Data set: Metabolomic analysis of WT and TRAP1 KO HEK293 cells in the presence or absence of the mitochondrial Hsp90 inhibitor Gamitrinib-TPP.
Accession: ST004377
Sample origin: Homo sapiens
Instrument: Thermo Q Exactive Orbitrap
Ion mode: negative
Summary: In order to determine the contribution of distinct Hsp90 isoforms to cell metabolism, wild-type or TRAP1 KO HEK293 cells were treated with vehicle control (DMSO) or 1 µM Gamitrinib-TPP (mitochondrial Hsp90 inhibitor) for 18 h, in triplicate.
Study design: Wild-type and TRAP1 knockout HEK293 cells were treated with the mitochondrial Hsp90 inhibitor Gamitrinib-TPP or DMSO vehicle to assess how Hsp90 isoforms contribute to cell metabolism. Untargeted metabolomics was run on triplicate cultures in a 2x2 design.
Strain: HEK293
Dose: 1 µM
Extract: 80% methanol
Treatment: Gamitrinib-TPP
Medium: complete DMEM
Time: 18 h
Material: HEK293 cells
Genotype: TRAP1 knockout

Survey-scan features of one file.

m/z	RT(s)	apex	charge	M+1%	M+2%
295.097	439	3.3e4	-	-	-
118.030	439	2.7e4	-	-	-
146.036	439	2.7e4	-	-	-
136.007	439	2.4e4	-	-	-
130.082	440	2.3e5	-	-	-
129.019	440	1.2e5	-	-	-
130.094	440	1.0e5	-	-	-
158.082	440	8.1e4	-	-	-
141.012	440	7.3e4	-	-	-
349.077	440	3.0e4	-	-	-
130.103	440	2.9e4	-	-	-
218.118	440	2.7e4	-	-	-
254.080	442	2.5e5	-	-	-
267.074	442	2.2e5	1	11	-
437.214	442	8.3e4	-	-	-
256.077	442	8.0e4	-	-	-
322.077	442	7.8e4	-	-	-
146.082	442	6.6e4	-	-	-
249.055	442	4.9e4	-	-	-
371.180	442	4.9e4	-	-	-
202.109	442	2.7e4	-	-	-
215.129	442	2.2e4	-	-	-
464.113	443	5.2e4	-	-	-
398.084	443	3.2e4	-	-	-
286.091	443	2.4e4	-	-	-
276.062	444	5.0e4	-	-	-
404.092	444	3.9e4	-	-	-
219.101	444	3.8e4	-	-	-
322.088	444	3.7e4	-	-	-
184.098	444	3.5e4	-	-	-
316.080	444	3.3e4	-	-	-
459.196	444	2.8e4	-	-	-
240.085	444	2.5e4	-	-	-
150.056	444	2.4e4	-	-	-
382.110	445	1.6e5	1	17	-
303.081	445	3.1e4	-	-	-
176.093	447	7.3e4	-	-	-
218.112	447	3.8e4	-	-	-
156.042	447	2.8e4	-	-	-
142.026	448	3.9e4	-	-	-
212.054	452	5.8e4	-	-	-
148.008	453	5.6e4	-	-	-
196.073	453	5.5e4	-	-	-
188.056	453	2.3e4	-	-	-
141.012	454	8.1e4	-	-	-
147.066	454	4.7e4	-	-	-
130.082	456	1.6e5	-	-	-
518.108	456	2.6e4	-	-	-
162.042	456	2.4e4	-	-	-
141.023	457	7.7e4	-	-	-
452.083	457	5.2e4	-	-	-
458.100	457	4.6e4	-	-	-
121.051	457	4.6e4	-	-	-
534.085	457	3.0e4	-	-	-
392.070	457	2.3e4	-	-	-
283.164	458	2.7e5	1	12	-
294.094	458	2.4e5	1	12	-
170.080	458	1.3e5	-	-	-
376.097	458	9.0e4	-	-	-
252.083	458	7.6e4	-	-	-
190.043	458	7.0e4	-	-	-
370.080	458	5.6e4	-	-	-
130.095	458	4.8e4	-	-	-
318.055	458	4.6e4	-	-	-
310.068	458	3.1e4	-	-	-
222.937	458	2.5e4	-	-	-
130.083	459	2.1e5	-	-	-
188.046	459	2.1e5	-	-	-
131.084	459	1.0e5	-	-	-
130.126	459	7.4e4	-	-	-
169.062	459	5.3e4	-	-	-
416.089	459	4.0e4	-	-	-
365.167	459	3.2e4	-	-	-
215.065	461	1.9e5	-	-	-
181.072	461	1.6e5	-	-	-
130.091	461	1.3e5	-	-	-
130.094	461	8.6e4	-	-	-
141.011	461	8.5e4	-	-	-
272.099	461	7.1e4	-	-	-
304.053	461	5.7e4	-	-	-
214.070	461	5.4e4	-	-	-
334.086	461	5.0e4	-	-	-
436.105	461	3.4e4	-	-	-
130.098	461	3.0e4	-	-	-
314.928	461	2.9e4	-	-	-
291.008	461	2.2e4	-	-	-
144.067	462	1.4e5	-	-	-
354.102	462	4.4e4	-	-	-
190.018	462	2.4e4	-	-	-
216.088	463	6.7e4	-	-	-
141.022	463	6.1e4	-	-	-
142.025	463	3.9e4	-	-	-
190.072	464	1.3e5	-	-	-
231.045	466	5.6e4	-	-	-
336.899	467	3.5e4	-	-	-
185.057	467	3.3e4	-	-	-
234.976	468	3.1e4	-	-	-
232.925	470	1.4e5	-	-	-
172.062	470	6.5e4	-	-	-
178.018	470	3.5e4	-	-	-
310.902	470	3.0e4	-	-	-
292.946	470	2.8e4	-	-	-
140.973	470	2.7e4	-	-	-
196.029	471	1.6e5	-	-	-
202.109	471	2.6e4	-	-	-
326.125	472	1.1e5	1	16	-
262.955	472	7.4e4	-	-	-
236.992	472	4.9e4	-	-	-
314.982	472	2.6e4	-	-	-
426.961	472	2.2e4	-	-	-
280.979	474	2.6e4	-	-	-
256.059	475	2.5e4	-	-	-
256.996	475	2.4e4	-	-	-
119.031	475	2.2e4	-	-	-
365.032	476	5.5e4	-	-	-
195.906	476	2.3e4	-	-	-
194.906	478	1.3e5	-	-	-
170.997	478	4.4e4	-	-	-
285.086	479	2.5e5	1	14	-
307.068	479	4.9e4	-	-	-
299.070	479	3.1e4	-	-	-
347.060	479	2.2e4	-	-	-
292.140	480	1.3e5	1	12	-
367.089	480	6.8e4	-	-	-
261.041	480	3.7e4	-	-	-
449.092	480	3.0e4	-	-	-
389.071	480	2.7e4	-	-	-
301.060	480	2.4e4	-	-	-
188.036	482	9.9e4	-	-	-
270.039	482	3.6e4	-	-	-
242.065	482	3.1e4	-	-	-
148.039	482	3.1e4	-	-	-
219.078	482	3.0e4	-	-	-
312.050	483	1.2e5	-	-	-
124.004	483	1.0e5	-	-	-
374.116	483	3.3e4	-	-	-
315.096	483	3.2e4	-	-	-
306.034	483	2.4e4	-	-	-
89.021	484	2.0e5	-	-	-
208.935	484	1.9e5	-	-	-
206.002	484	1.7e5	-	-	-
244.032	484	6.9e4	-	-	-
192.034	484	3.9e4	-	-	-
216.031	484	3.2e4	-	-	-
215.033	484	3.0e4	-	-	-
336.011	484	2.9e4	-	-	-
388.036	484	2.5e4	-	-	-
319.077	486	1.9e5	-	-	-
89.046	486	1.2e5	-	-	-
322.009	486	8.0e4	-	-	-
210.932	486	7.7e4	-	-	-
207.999	486	5.0e4	-	-	-
142.026	486	4.8e4	-	-	-
232.026	486	4.5e4	-	-	-
476.056	486	4.1e4	-	-	-
352.043	486	3.5e4	-	-	-
312.823	486	2.5e4	-	-	-
395.042	486	2.5e4	-	-	-
470.038	486	2.3e4	-	-	-
260.057	487	1.5e5	-	-	-
394.053	487	5.6e4	-	-	-
269.979	487	5.0e4	-	-	-
148.038	487	3.9e4	-	-	-
149.043	487	3.8e4	-	-	-
246.021	487	3.1e4	-	-	-
276.992	487	3.0e4	-	-	-
290.983	487	2.6e4	-	-	-
169.051	487	2.4e4	-	-	-
270.976	488	1.8e5	-	-	-
233.021	488	1.8e5	-	-	-
89.002	488	1.7e5	-	-	-
287.990	488	1.2e5	-	-	-
221.012	488	1.0e5	-	-	-
124.004	488	9.2e4	-	-	-
133.031	488	9.1e4	-	-	-
192.998	488	6.7e4	-	-	-
262.990	488	3.9e4	-	-	-
173.007	488	3.4e4	-	-	-
129.017	489	1.8e5	-	-	-
247.014	489	1.5e5	-	-	-
146.983	489	1.3e5	-	-	-
105.019	489	1.2e5	-	-	-
71.014	489	5.4e4	-	-	-
313.052	489	3.9e4	-	-	-
261.047	489	3.8e4	-	-	-
241.031	489	3.7e4	-	-	-
365.044	489	3.1e4	-	-	-
340.924	489	2.9e4	-	-	-
293.023	489	2.8e4	-	-	-
115.021	491	1.8e5	-	-	-
179.056	491	1.2e5	-	-	-
185.012	491	6.4e4	-	-	-
217.012	491	5.9e4	-	-	-
125.001	491	5.7e4	-	-	-
313.039	491	5.3e4	-	-	-
148.980	491	4.8e4	-	-	-
277.024	491	4.7e4	-	-	-
211.009	491	4.7e4	-	-	-
359.027	491	4.2e4	-	-	-
142.026	491	4.0e4	-	-	-
187.033	491	3.4e4	-	-	-
417.037	491	3.3e4	-	-	-
343.050	491	2.6e4	-	-	-
411.019	491	2.5e4	-	-	-
159.041	491	2.4e4	-	-	-
182.046	491	2.4e4	-	-	-
258.921	491	2.2e4	-	-	-
219.175	491	2.2e4	-	-	-
253.031	492	1.6e5	-	-	-
157.012	492	1.3e5	-	-	-
283.041	492	9.8e4	-	-	-
231.036	492	9.7e4	-	-	-
211.020	492	6.6e4	-	-	-
289.986	492	4.3e4	-	-	-
198.976	492	2.3e4	-	-	-
174.002	493	2.1e5	-	-	-
187.049	493	1.2e5	1	13	-
329.017	493	6.4e4	-	-	-
335.034	493	6.2e4	-	-	-
275.013	493	2.7e4	-	-	-
93.021	493	2.4e4	-	-	-
89.031	495	5.9e4	-	-	-
114.024	495	4.8e4	-	-	-
156.912	495	3.5e4	-	-	-
155.009	495	3.0e4	-	-	-
450.980	495	2.5e4	-	-	-
180.989	495	2.4e4	-	-	-
233.978	496	3.0e4	-	-	-
384.951	496	2.7e4	-	-	-
485.003	496	2.2e4	-	-	-
492.990	497	2.7e4	-	-	-
162.023	497	2.4e4	-	-	-
146.046	499	1.5e5	-	-	-
292.946	499	2.7e4	-	-	-
352.946	499	2.5e4	-	-	-
362.982	499	2.4e4	-	-	-
278.986	500	4.4e4	-	-	-
313.931	500	2.7e4	-	-	-
381.009	501	1.1e5	-	-	-
124.004	501	9.9e4	-	-	-
328.984	501	9.6e4	-	-	-
101.981	501	9.2e4	-	-	-
202.026	501	7.6e4	-	-	-
146.082	501	5.7e4	-	-	-
469.029	501	5.2e4	-	-	-
368.977	501	4.5e4	-	-	-
447.035	501	4.4e4	-	-	-
302.948	501	4.3e4	-	-	-
403.000	501	3.8e4	-	-	-
545.015	501	3.3e4	-	-	-
387.026	503	1.3e5	1	11	-
119.947	503	1.2e5	-	-	-
345.016	503	9.1e4	-	-	-
365.032	503	6.7e4	-	-	-
225.995	503	4.8e4	-	-	-
427.019	503	3.5e4	-	-	-
145.971	503	3.1e4	-	-	-
529.038	503	2.6e4	-	-	-
426.961	503	2.6e4	-	-	-
463.012	504	6.9e4	-	-	-
410.988	504	5.3e4	-	-	-
360.990	504	3.7e4	-	-	-
121.944	504	2.4e4	-	-	-
305.023	505	2.5e5	1	10	-
421.002	505	2.7e4	-	-	-
256.996	505	2.3e4	-	-	-
236.953	505	2.3e4	-	-	-
235.954	506	2.0e5	-	-	-
283.029	506	1.2e5	1	18	14
320.997	506	4.5e4	-	-	-
235.039	506	2.9e4	-	-	-
338.999	506	2.5e4	-	-	-
246.981	508	2.0e5	-	-	-
263.013	508	1.5e5	-	-	-
249.956	508	3.5e4	-	-	-
148.970	508	3.2e4	-	-	-
390.001	508	3.0e4	-	-	-
307.998	508	2.9e4	-	-	-
219.978	508	2.6e4	-	-	-
344.958	509	5.3e4	-	-	-
236.004	509	4.2e4	-	-	-
162.940	509	3.1e4	-	-	-
270.935	509	2.5e4	-	-	-
314.928	509	2.4e4	-	-	-
201.049	510	2.0e5	-	-	-
214.022	510	7.5e4	-	-	-
174.030	510	7.0e4	-	-	-
116.067	510	5.5e4	-	-	-
152.002	510	4.1e4	-	-	-
422.090	510	2.8e4	-	-	-
199.034	512	6.9e4	-	-	-
255.133	512	3.8e4	-	-	-
356.064	512	3.7e4	-	-	-
172.015	512	3.4e4	-	-	-
253.117	512	2.9e4	-	-	-
438.067	512	2.5e4	-	-	-
280.078	513	1.1e5	-	-	-
118.076	513	5.1e4	-	-	-
362.081	513	3.6e4	-	-	-
340.087	513	2.6e4	-	-	-
116.079	513	2.3e4	-	-	-
196.059	514	2.5e5	-	-	-
278.062	514	5.9e4	-	-	-
274.061	514	4.1e4	-	-	-
214.049	514	3.1e4	-	-	-
116.039	514	3.0e4	-	-	-
436.051	514	2.2e4	-	-	-
267.096	516	1.1e5	-	-	-
212.060	516	6.8e4	-	-	-
117.069	516	4.9e4	-	-	-
217.083	517	1.4e5	-	-	-
135.045	517	1.0e5	-	-	-
265.081	517	1.0e5	-	-	-
128.072	517	6.2e4	-	-	-
214.057	517	2.5e4	-	-	-
349.099	517	2.3e4	-	-	-
211.082	518	5.3e4	-	-	-
390.019	518	3.4e4	-	-	-
256.068	518	2.8e4	-	-	-
102.031	518	2.5e4	-	-	-
147.066	518	2.5e4	-	-	-
127.997	519	1.2e5	-	-	-
116.068	519	9.0e4	-	-	-
377.037	519	4.6e4	-	-	-
267.997	519	3.7e4	-	-	-
364.037	519	3.2e4	-	-	-
295.016	519	2.2e4	-	-	-
286.025	521	1.0e5	-	-	-
337.019	521	5.7e4	-	-	-
187.038	521	5.2e4	-	-	-
142.026	521	4.3e4	-	-	-
176.056	521	3.7e4	-	-	-
323.024	521	3.5e4	-	-	-
116.104	521	3.2e4	-	-	-
430.084	522	2.6e5	1	18	-
94.972	522	2.0e5	-	-	-
280.104	522	1.9e5	-	-	-
443.066	522	1.5e5	1	17	-
295.034	522	1.4e5	-	-	-
512.087	522	1.1e5	-	-	-
227.961	522	9.1e4	-	-	-
355.046	522	5.3e4	-	-	-
308.015	522	5.3e4	-	-	-
525.069	522	4.6e4	-	-	-
459.040	522	4.5e4	-	-	-
201.113	522	4.0e4	-	-	-
191.031	522	3.7e4	-	-	-
594.093	522	3.5e4	-	-	-
452.066	522	3.1e4	-	-	-
488.043	522	2.7e4	-	-	-
419.022	522	2.6e4	-	-	-
129.032	523	2.1e5	-	-	-
301.042	523	1.2e5	-	-	-
581.112	523	8.8e4	-	-	-
383.045	523	7.1e4	-	-	-
446.058	523	5.4e4	-	-	-
247.994	523	5.3e4	-	-	-
399.019	523	4.2e4	-	-	-
732.142	523	3.5e4	-	-	-
327.997	523	3.4e4	-	-	-
272.045	523	2.9e4	-	-	-
597.085	523	2.6e4	-	-	-
128.042	524	2.0e5	-	-	-
232.020	524	1.7e5	-	-	-
270.047	524	6.8e4	-	-	-
164.012	524	4.7e4	-	-	-
528.061	524	3.5e4	-	-	-
339.069	524	3.1e4	-	-	-
112.023	524	3.0e4	-	-	-
136.007	524	2.6e4	-	-	-
339.123	524	2.5e4	-	-	-
421.072	524	2.4e4	-	-	-
226.012	526	1.1e5	-	-	-
124.004	526	9.3e4	-	-	-
129.041	526	6.9e4	-	-	-
128.045	526	5.4e4	-	-	-
272.013	526	5.1e4	-	-	-
465.047	526	3.9e4	-	-	-
437.049	526	3.8e4	-	-	-
115.023	526	3.6e4	-	-	-
168.078	526	3.0e4	-	-	-
374.045	527	1.9e5	1	13	-
224.023	527	1.5e5	-	-	-
196.023	527	9.9e4	-	-	-
368.027	527	6.4e4	-	-	-
456.048	527	5.9e4	-	-	-
208.029	527	5.9e4	-	-	-
329.997	527	5.3e4	-	-	-
538.051	527	3.4e4	-	-	-
450.031	527	3.1e4	-	-	-
188.093	527	2.8e4	-	-	-
131.010	527	2.6e4	-	-	-
354.048	527	2.6e4	-	-	-
172.015	527	2.5e4	-	-	-
350.000	527	2.4e4	-	-	-
314.024	528	1.4e5	-	-	-
128.075	528	6.7e4	-	-	-
303.000	528	5.2e4	-	-	-
278.026	528	3.0e4	-	-	-
128.051	528	2.7e4	-	-	-
